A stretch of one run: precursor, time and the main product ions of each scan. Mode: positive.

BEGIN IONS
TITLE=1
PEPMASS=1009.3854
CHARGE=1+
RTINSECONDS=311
105.030 7
147.044 16
165.055 8
189.053 16
203.051 23
221.023 18
263.054 7
303.049 7
324.126 7
409.102 6
411.118 6
429.150 13
429.210 100
430.212 6
433.186 2
459.128 15
529.164 5
589.138 3
603.172 2
609.104 9
623.155 2
640.261 5
750.362 4
END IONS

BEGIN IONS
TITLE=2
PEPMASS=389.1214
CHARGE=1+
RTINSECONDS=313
101.058 12
103.052 11
107.049 5
109.101 7
110.104 6
119.050 19
121.051 27
121.064 13
123.044 27
123.081 12
124.051 25
132.050 4
135.042 42
137.059 30
147.044 33
148.046 12
150.070 5
151.038 100
152.046 3
158.111 5
160.052 4
163.035 12
165.090 7
170.058 13
171.103 11
173.055 6
178.062 12
181.063 7
189.054 7
193.101 10
205.085 8
243.110 7
244.070 12
271.156 5
276.120 19
289.120 5
END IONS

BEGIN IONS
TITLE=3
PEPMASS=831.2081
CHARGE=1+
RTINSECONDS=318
133.060 22
134.042 77
143.019 38
145.027 28
162.024 33
163.035 17
168.044 69
168.059 16
187.075 42
200.046 16
200.135 27
207.064 38
271.137 10
276.061 23
277.086 25
287.054 33
303.045 25
333.149 29
339.102 24
343.221 13
349.119 30
350.194 13
369.079 30
381.056 33
401.038 16
403.062 29
441.115 23
444.163 19
454.337 12
461.123 16
517.239 17
529.172 30
638.122 28
682.158 19
799.291 22
831.214 100
END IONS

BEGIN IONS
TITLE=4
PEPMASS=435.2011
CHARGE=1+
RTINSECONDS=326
107.049 77
110.104 23
111.045 20
119.084 75
121.066 27
123.044 48
131.015 43
133.065 27
135.046 25
139.076 35
141.057 33
144.091 21
151.037 70
161.134 30
165.054 23
174.061 26
175.071 36
175.109 24
179.036 35
180.078 24
183.116 32
185.096 27
189.159 23
190.062 19
197.023 36
201.127 54
204.131 40
205.085 35
220.094 22
221.090 27
235.096 27
255.063 100
299.104 33
305.070 29
331.185 40
391.205 22
END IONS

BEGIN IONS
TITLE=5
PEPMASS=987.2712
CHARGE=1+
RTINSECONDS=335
163.088 6
171.042 4
172.065 2
175.039 7
189.053 20
199.031 2
203.050 7
275.052 15
346.193 4
365.105 3
377.078 5
391.104 5
400.117 4
407.077 4
409.109 3
436.271 6
437.102 6
437.217 6
439.084 8
455.114 26
489.658 4
515.189 4
520.073 4
589.708 11
595.089 4
599.161 9
601.154 6
615.169 6
617.166 100
643.162 5
701.194 9
791.189 7
823.221 46
987.268 14
END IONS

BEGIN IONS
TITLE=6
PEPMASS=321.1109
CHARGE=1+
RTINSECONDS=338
105.069 15
110.060 5
110.974 13
115.055 13
124.120 5
125.059 16
128.064 5
132.089 6
133.099 16
135.066 8
143.051 14
178.154 13
181.101 3
183.112 23
194.068 8
199.095 22
203.144 4
206.084 11
207.966 8
218.070 8
219.083 5
220.099 9
221.107 100
235.123 15
247.122 5
261.089 8
END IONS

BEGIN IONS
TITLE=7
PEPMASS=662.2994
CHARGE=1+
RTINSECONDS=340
104.108 7
109.108 3
113.095 23
119.082 6
123.116 100
127.037 20
135.042 6
135.081 12
140.073 5
141.131 9
151.040 4
151.109 36
153.049 16
155.035 4
165.054 6
165.092 12
169.123 46
193.093 20
203.109 8
205.085 18
225.154 17
232.085 19
242.124 4
255.089 12
261.084 16
274.112 12
295.153 18
313.166 14
331.172 23
333.138 10
356.183 17
357.149 3
433.042 13
603.311 8
644.311 6
END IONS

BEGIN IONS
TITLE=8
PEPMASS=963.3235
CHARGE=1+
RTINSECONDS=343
111.078 20
147.044 6
177.053 32
178.057 10
203.050 36
216.097 37
223.058 13
277.085 7
299.098 7
314.091 17
336.091 7
363.065 8
410.113 28
439.193 13
451.075 15
548.706 8
575.208 8
582.243 13
702.173 21
801.284 8
963.321 100
END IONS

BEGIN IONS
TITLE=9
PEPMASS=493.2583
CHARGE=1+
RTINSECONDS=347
107.049 61
108.053 37
109.065 46
110.104 39
111.045 37
112.052 54
121.099 57
133.100 68
135.079 56
143.073 52
147.078 46
149.097 35
158.092 28
165.088 28
173.091 46
176.042 40
180.092 59
180.970 52
217.063 30
241.119 30
251.122 60
258.070 34
263.107 42
279.109 38
309.094 30
313.027 39
341.123 44
347.145 52
354.221 42
381.185 41
415.081 28
435.239 76
449.254 41
449.296 37
457.256 64
475.262 100
END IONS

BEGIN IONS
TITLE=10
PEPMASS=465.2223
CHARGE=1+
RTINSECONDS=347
105.069 44
107.085 66
109.062 45
115.044 12
119.049 30
121.061 63
121.099 18
130.069 6
136.060 41
137.058 100
141.066 40
145.050 11
146.065 27
153.013 10
155.087 73
160.051 34
160.126 35
163.071 15
168.968 8
171.114 28
175.039 12
175.112 13
193.063 31
203.080 35
221.128 37
222.129 14
263.087 29
264.122 24
284.111 17
289.096 18
303.049 94
326.133 8
341.066 22
405.188 25
421.253 25
447.062 39
END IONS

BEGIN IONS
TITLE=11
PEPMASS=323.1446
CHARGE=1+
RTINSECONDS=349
103.053 45
105.068 43
106.074 17
109.064 94
110.991 21
115.052 16
119.084 48
122.075 46
123.044 40
125.058 31
131.086 32
133.065 39
138.124 35
143.020 16
144.080 58
147.120 31
148.988 36
154.079 60
156.888 24
157.000 5
159.013 13
159.119 23
161.094 30
163.110 19
171.114 17
205.070 34
206.091 15
213.068 27
216.102 70
221.106 100
293.090 14
306.032 10
END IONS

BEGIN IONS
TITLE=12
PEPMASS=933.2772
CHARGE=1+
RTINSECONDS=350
147.076 9
177.053 34
219.025 65
288.057 10
301.146 15
383.090 20
420.083 15
468.179 16
502.300 9
540.081 14
547.157 100
606.269 15
619.234 20
688.363 4
709.202 12
717.233 24
933.277 61
END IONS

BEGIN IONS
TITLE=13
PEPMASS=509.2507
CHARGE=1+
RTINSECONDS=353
102.091 69
113.059 37
121.099 45
123.044 37
123.081 100
133.028 43
134.059 38
136.076 42
137.059 38
140.074 22
149.005 35
151.075 22
162.067 30
163.071 29
178.059 42
182.112 23
209.021 56
209.135 25
229.160 47
230.080 35
236.992 76
251.126 21
253.140 54
266.118 41
289.161 24
309.166 22
316.141 29
321.102 21
325.085 26
330.097 45
335.186 25
360.239 38
407.202 36
473.289 24
491.220 67
491.257 59
END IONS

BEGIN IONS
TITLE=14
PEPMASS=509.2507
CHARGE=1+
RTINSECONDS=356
107.085 78
109.065 81
111.043 75
114.064 32
119.034 62
121.103 35
127.036 72
135.079 100
141.090 71
147.042 45
147.103 43
151.074 35
151.110 30
156.109 32
159.082 71
163.110 41
173.096 35
215.051 100
223.035 68
224.159 33
229.087 32
231.981 45
237.106 42
237.138 67
255.109 84
267.119 62
303.051 48
353.185 92
355.159 64
363.174 46
373.195 35
391.205 39
397.196 46
473.258 34
477.237 39
491.258 64
END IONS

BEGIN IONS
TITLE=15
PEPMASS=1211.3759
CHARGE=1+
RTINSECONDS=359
203.051 100
332.127 3
409.109 93
415.180 3
573.186 5
589.129 3
617.137 5
617.181 73
END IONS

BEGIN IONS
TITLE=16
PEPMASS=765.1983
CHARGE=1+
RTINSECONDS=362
147.041 25
149.096 29
189.053 25
207.065 17
211.034 19
233.150 8
249.108 8
264.030 5
274.084 8
325.160 13
337.105 16
342.280 9
381.078 100
405.202 9
450.194 18
478.137 15
479.142 17
482.259 3
519.228 31
525.274 4
555.146 11
581.326 10
585.269 18
587.134 58
603.285 8
673.283 6
729.334 7
735.266 13
END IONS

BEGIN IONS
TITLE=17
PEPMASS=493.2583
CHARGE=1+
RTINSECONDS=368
111.045 48
119.084 41
121.065 31
123.079 69
123.116 100
127.079 37
128.068 90
131.084 41
143.085 36
145.064 26
151.071 49
151.110 56
160.122 70
161.059 21
163.078 21
163.115 27
167.104 38
169.098 25
189.087 55
224.161 24
228.110 26
236.147 42
237.053 42
239.127 26
239.148 42
257.043 23
275.161 37
283.056 29
285.148 30
291.157 28
309.202 26
316.053 25
317.058 25
372.124 27
391.212 45
475.261 43
END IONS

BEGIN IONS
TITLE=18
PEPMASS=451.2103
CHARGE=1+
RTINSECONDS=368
105.070 47
107.049 22
109.065 29
118.083 13
119.047 46
120.055 24
121.099 29
123.055 67
123.078 29
123.113 32
135.080 31
137.095 57
139.077 23
147.044 100
147.116 35
148.046 16
155.066 31
163.110 16
165.090 29
175.037 65
195.090 17
203.178 19
207.090 22
209.116 31
231.134 49
233.071 30
236.065 17
249.130 25
251.125 17
293.131 23
299.050 33
333.170 18
345.113 22
351.202 33
433.222 14
433.251 20
END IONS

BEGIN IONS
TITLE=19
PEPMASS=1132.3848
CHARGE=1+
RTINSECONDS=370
115.038 2
119.050 4
123.044 9
147.043 15
161.059 10
162.058 2
165.054 3
175.038 43
179.070 21
189.054 26
193.047 16
207.065 100
225.076 59
227.105 21
275.064 3
309.099 3
319.117 2
337.087 4
343.118 2
523.066 3
END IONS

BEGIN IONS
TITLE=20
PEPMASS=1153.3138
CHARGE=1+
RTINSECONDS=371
131.032 9
203.055 10
219.025 100
244.108 13
263.031 6
263.090 8
381.070 14
409.114 10
425.084 63
517.084 8
600.711 8
648.213 5
668.793 11
767.194 66
1153.301 19
END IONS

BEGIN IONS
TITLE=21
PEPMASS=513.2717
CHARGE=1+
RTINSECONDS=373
107.085 43
109.063 64
111.043 55
111.082 43
119.084 100
121.065 50
121.099 70
125.096 51
136.060 39
139.110 66
143.085 42
151.071 31
159.117 66
163.111 46
171.114 59
177.089 55
178.094 37
180.080 40
187.109 86
193.083 33
195.100 62
197.060 50
201.124 41
247.131 48
257.066 34
279.138 57
286.147 31
292.155 38
295.154 32
300.150 34
313.118 53
315.180 43
343.176 35
354.203 45
375.219 38
453.280 32
END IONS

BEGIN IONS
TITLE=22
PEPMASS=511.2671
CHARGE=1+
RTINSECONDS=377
113.098 26
121.065 100
121.103 27
123.116 19
124.086 30
135.078 41
139.073 32
143.084 22
145.103 25
165.090 29
167.108 20
169.103 19
177.086 19
185.093 45
188.066 24
189.087 39
191.037 43
193.082 28
203.085 24
233.108 20
251.106 34
251.126 20
263.143 23
265.121 27
267.137 61
277.120 31
277.149 27
319.166 33
333.184 64
335.160 46
349.184 41
363.193 22
375.214 21
401.211 48
475.253 19
493.240 28
END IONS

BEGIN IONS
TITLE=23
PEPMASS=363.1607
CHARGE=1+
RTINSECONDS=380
105.073 63
107.049 29
107.092 9
108.078 43
109.063 100
110.104 51
111.044 69
118.064 13
121.065 29
131.082 42
133.108 7
135.078 39
141.053 9
143.097 5
144.100 17
153.092 35
159.078 17
161.059 28
165.049 36
177.089 34
183.111 42
197.133 26
215.137 15
219.165 12
221.028 28
227.106 13
230.156 25
246.149 25
248.001 45
266.092 22
345.132 33
345.177 21
END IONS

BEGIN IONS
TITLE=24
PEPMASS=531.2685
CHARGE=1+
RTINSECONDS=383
113.058 74
115.040 70
123.082 67
125.058 37
127.075 100
128.079 27
129.071 33
130.063 22
137.056 20
155.070 35
165.126 22
167.023 23
175.071 35
186.879 26
203.107 26
205.082 33
213.133 21
215.066 23
225.087 23
225.128 34
227.104 54
229.083 19
245.114 22
253.124 24
253.162 25
281.117 26
295.129 28
299.126 46
303.172 74
335.232 25
341.137 26
359.164 19
363.191 36
365.204 28
419.257 21
487.214 21
END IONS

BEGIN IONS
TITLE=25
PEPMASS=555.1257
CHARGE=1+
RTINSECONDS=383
101.058 43
105.069 52
106.064 26
121.065 50
125.058 100
135.078 28
137.059 46
139.073 22
143.083 69
147.042 76
149.097 26
151.037 29
151.072 35
152.110 34
160.047 21
172.034 41
173.096 34
178.048 25
189.096 24
195.114 21
200.127 59
201.093 24
207.065 26
210.141 26
214.078 23
245.130 44
253.129 22
259.099 49
277.103 23
283.056 27
289.164 21
345.177 21
417.239 28
453.250 41
501.270 33
518.388 26
END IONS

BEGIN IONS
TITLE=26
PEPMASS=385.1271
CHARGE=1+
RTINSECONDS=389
103.037 67
105.032 58
106.036 98
107.085 33
109.029 39
109.064 34
109.101 93
110.035 46
112.082 47
121.027 32
123.078 47
125.057 34
128.060 47
133.104 40
145.064 61
145.102 71
147.043 32
157.100 58
161.058 59
165.068 100
189.049 48
189.068 45
194.073 38
196.086 33
207.080 100
209.059 59
219.079 46
222.063 96
223.110 41
231.117 40
233.096 42
235.113 37
239.068 73
252.076 77
253.084 69
269.076 35
END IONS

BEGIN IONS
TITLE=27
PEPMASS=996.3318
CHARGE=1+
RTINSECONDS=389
123.044 13
135.046 7
141.057 16
147.043 100
147.116 19
161.059 5
165.055 17
175.039 81
177.055 42
179.071 12
189.054 76
193.049 81
207.066 19
227.067 7
235.060 24
273.066 7
284.022 6
301.071 7
319.076 17
337.024 5
337.093 8
351.105 13
369.125 5
369.209 7
465.118 6
466.267 14
485.170 7
494.182 16
507.116 6
511.117 6
543.148 80
583.245 5
599.335 5
723.215 8
959.516 16
966.296 5
END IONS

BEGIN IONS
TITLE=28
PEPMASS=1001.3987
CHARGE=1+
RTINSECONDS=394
131.047 100
175.039 43
203.050 7
207.065 4
229.135 3
366.155 4
404.173 3
416.202 10
434.206 18
436.192 5
497.146 9
543.293 7
585.275 4
587.282 21
668.267 7
686.268 2
821.324 8
839.345 3
END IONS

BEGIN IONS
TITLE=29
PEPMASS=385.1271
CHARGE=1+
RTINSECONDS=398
105.070 36
107.085 27
111.078 54
119.048 100
121.063 41
121.099 46
133.098 42
137.062 60
141.012 33
144.080 69
145.064 23
149.094 74
159.078 34
161.060 70
163.075 45
163.110 36
171.024 27
171.114 21
173.097 37
175.071 39
178.076 55
182.107 42
189.067 32
191.084 35
193.111 24
195.085 27
223.109 22
235.074 25
235.110 41
237.091 87
247.076 30
249.092 37
258.065 27
263.104 34
265.091 24
279.098 24
END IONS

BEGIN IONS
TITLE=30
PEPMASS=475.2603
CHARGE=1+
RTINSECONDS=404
105.066 25
107.085 16
111.082 42
116.070 31
121.103 16
123.082 15
128.040 24
131.050 21
133.099 31
135.046 13
137.093 17
145.025 16
147.116 22
151.110 27
157.050 15
159.113 13
160.087 24
163.025 31
163.111 32
165.090 41
175.112 14
187.083 26
197.128 18
205.085 16
213.128 15
216.981 13
244.216 15
267.099 21
275.155 14
279.158 14
281.140 14
324.089 20
333.169 20
357.201 16
457.212 18
475.263 100
END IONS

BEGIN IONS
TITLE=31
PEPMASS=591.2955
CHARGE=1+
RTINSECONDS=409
109.063 52
110.069 27
119.048 85
121.099 69
133.028 51
147.044 62
147.079 89
147.116 25
149.060 34
153.091 31
159.078 35
162.111 34
172.093 31
175.072 56
180.083 58
195.119 26
207.098 52
213.127 87
221.131 27
238.165 37
255.137 48
290.015 40
293.072 38
323.093 25
323.149 51
373.199 25
403.208 58
425.200 44
430.259 27
491.258 42
495.250 27
503.253 48
509.227 26
531.297 54
535.794 100
573.297 73
END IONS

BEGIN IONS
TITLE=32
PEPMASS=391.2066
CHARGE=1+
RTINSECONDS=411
105.069 7
107.085 15
109.065 9
121.063 12
121.099 8
123.078 24
127.037 5
131.086 8
133.065 13
137.062 5
139.085 7
145.065 4
145.102 4
147.079 6
149.021 8
149.055 6
151.037 9
151.077 4
159.079 10
161.131 21
167.102 6
170.107 4
175.108 6
177.088 100
182.107 4
183.116 4
185.100 7
191.103 8
207.100 21
209.130 5
223.151 4
230.995 12
241.033 5
254.093 7
373.195 8
391.206 11
END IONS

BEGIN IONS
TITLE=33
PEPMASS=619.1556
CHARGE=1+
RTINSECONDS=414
103.052 37
105.073 39
107.085 78
123.040 31
135.078 19
135.116 24
143.085 25
144.079 76
153.037 26
155.074 47
162.098 100
163.110 21
168.039 21
173.096 43
181.101 70
182.000 21
184.074 41
189.125 31
220.104 41
251.065 35
287.072 29
315.181 51
333.150 32
343.208 36
345.159 29
354.247 20
383.023 20
384.154 31
399.205 41
417.204 28
439.316 22
459.204 31
477.147 20
557.348 22
561.248 30
617.334 41
END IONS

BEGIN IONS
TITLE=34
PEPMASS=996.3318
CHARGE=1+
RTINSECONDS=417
109.026 4
135.114 6
147.044 100
161.066 6
165.054 12
169.049 8
175.038 52
177.055 3
179.069 11
189.054 72
193.049 90
205.067 6
207.065 83
219.074 4
225.076 9
227.072 6
234.149 4
235.061 29
253.069 10
262.118 4
275.161 4
281.245 6
302.109 8
303.135 6
309.094 14
319.080 87
337.090 37
353.097 3
379.100 5
397.115 14
428.264 4
481.135 6
543.145 14
580.251 2
840.457 5
934.442 3
END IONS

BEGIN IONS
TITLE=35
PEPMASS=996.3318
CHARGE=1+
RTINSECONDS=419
113.098 12
120.078 10
123.116 11
147.044 100
151.072 4
159.043 14
165.055 12
175.039 37
187.062 17
189.055 31
193.049 36
205.070 5
205.120 16
207.062 26
225.075 17
227.020 13
235.058 39
247.126 11
303.052 5
311.976 13
319.076 22
337.087 19
354.163 16
379.102 14
397.108 18
479.278 2
501.301 10
547.237 9
593.368 2
605.282 15
960.373 3
END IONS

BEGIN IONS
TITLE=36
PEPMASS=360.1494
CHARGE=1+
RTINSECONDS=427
101.022 95
111.078 10
115.055 19
121.099 69
123.079 74
127.037 100
132.089 10
133.098 14
135.010 35
146.099 28
151.075 26
151.990 19
162.832 14
174.066 27
175.061 14
177.053 27
177.071 29
178.006 32
183.997 27
189.091 4
199.081 18
207.140 16
216.102 8
221.105 24
230.189 28
259.097 34
267.067 13
END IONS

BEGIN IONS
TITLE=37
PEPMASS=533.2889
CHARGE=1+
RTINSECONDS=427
107.085 52
109.064 100
113.095 64
121.099 89
123.079 48
125.092 53
127.111 34
131.083 54
133.100 48
135.106 33
136.060 30
139.110 38
142.077 38
146.976 41
177.126 32
183.045 66
185.133 66
187.073 89
187.110 56
189.125 31
201.089 38
209.060 44
219.100 44
221.059 48
223.082 33
223.108 35
233.129 34
237.123 37
253.157 71
257.150 35
263.143 47
273.009 37
279.138 31
293.144 37
325.142 41
349.212 59
END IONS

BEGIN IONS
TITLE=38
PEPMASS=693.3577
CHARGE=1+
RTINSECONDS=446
107.085 9
121.027 9
124.083 28
125.058 10
138.052 9
141.090 17
145.102 8
147.116 10
157.096 10
161.132 12
162.066 23
167.028 15
169.040 8
174.139 10
183.033 12
191.108 9
201.129 8
205.124 19
207.173 8
215.142 16
219.136 11
223.135 15
225.053 11
236.147 13
238.124 13
257.150 13
278.064 22
345.094 11
387.250 15
471.267 7
477.222 9
520.365 11
615.300 14
646.181 8
675.336 27
693.354 100
END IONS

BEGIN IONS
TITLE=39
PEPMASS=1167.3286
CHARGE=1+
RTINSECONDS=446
145.097 16
203.050 13
219.023 100
287.149 8
395.092 30
425.085 30
425.125 2
551.284 7
704.334 4
781.205 56
825.153 11
839.380 8
1167.324 18
END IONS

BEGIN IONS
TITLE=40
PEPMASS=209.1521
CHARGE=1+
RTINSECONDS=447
105.032 3
105.070 100
115.052 18
116.063 22
122.952 10
123.045 18
123.078 12
126.045 28
129.067 13
151.075 26
152.061 40
153.066 7
189.068 28
END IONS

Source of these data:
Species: Oldenlandia diffusa
Mass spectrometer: 6545 Q-TOF LC/MS
Preparation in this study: 50% ethanol extract; LC-Q-TOF (Agilent 6545), positive ion mode, data-dependent acquisition.
Sample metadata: material: herbal medicine (traditional Chinese medicine) extract; extract: 50% ethanol
Project: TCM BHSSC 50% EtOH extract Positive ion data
